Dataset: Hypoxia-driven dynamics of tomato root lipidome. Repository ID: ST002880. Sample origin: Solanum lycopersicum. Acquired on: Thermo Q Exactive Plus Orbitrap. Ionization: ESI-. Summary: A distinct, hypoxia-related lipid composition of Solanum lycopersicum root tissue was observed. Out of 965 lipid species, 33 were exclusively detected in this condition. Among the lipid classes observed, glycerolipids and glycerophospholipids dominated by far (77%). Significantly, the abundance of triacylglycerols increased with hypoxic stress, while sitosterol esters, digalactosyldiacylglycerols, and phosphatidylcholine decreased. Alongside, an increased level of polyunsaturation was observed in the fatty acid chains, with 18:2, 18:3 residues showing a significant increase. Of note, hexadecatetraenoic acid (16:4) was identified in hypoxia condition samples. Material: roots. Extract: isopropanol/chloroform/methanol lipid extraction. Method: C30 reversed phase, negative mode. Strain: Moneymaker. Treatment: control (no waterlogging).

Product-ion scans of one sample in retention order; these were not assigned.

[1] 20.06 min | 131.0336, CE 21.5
# m/z | Int.
85.0644 | 17
87.0435 | 51
99.9243 | 53
113.9248 | 100
131.0336 | 28

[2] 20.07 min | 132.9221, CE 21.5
# m/z | Int.
69.9826 | 3
69.9870 | 3
100.9320 | 5
115.9193 | 100
116.9194 | 4
132.9221 | 21

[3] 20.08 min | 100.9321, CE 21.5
# m/z | Int.
99.9243 | 35
100.9245 | 42
100.9321 | 100
100.9443 | 15
101.0227 | 1

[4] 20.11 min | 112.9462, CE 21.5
# m/z | Int.
59.0487 | 2
68.9942 | 100

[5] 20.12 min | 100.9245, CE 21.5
# m/z | Int.
88.9807 | 2
100.9245 | 100

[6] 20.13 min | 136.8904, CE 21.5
# m/z | Int.
57.0293 | 3
93.0331 | 14
93.0444 | 9
136.8905 | 100

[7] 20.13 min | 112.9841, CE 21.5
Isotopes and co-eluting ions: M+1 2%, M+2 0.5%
# m/z | Int.
59.0487 | 1
68.9942 | 100
112.9842 | 10

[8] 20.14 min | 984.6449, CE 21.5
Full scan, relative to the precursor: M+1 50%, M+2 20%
# m/z | Int.
69.0509 | 2
100.9321 | 16
115.9193 | 47
122.0350 | 2
127.8682 | 1
158.9744 | 100
269.2623 | 2
284.2170 | 2
531.5505 | 2
554.1179 | 2

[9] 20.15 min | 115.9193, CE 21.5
# m/z | Int.
99.9243 | 11
115.9193 | 100

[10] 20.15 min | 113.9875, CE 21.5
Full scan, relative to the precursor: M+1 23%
# m/z | Int.
59.0487 | 3
68.9942 | 100
69.9976 | 88
97.9298 | 11
113.9876 | 18

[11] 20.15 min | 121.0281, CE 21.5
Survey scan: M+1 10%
# m/z | Int.
51.9327 | 3
61.0130 | 3
121.0281 | 100

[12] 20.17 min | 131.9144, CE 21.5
# m/z | Int.
56.9828 | 2
99.9243 | 11
100.9321 | 6
115.9193 | 100
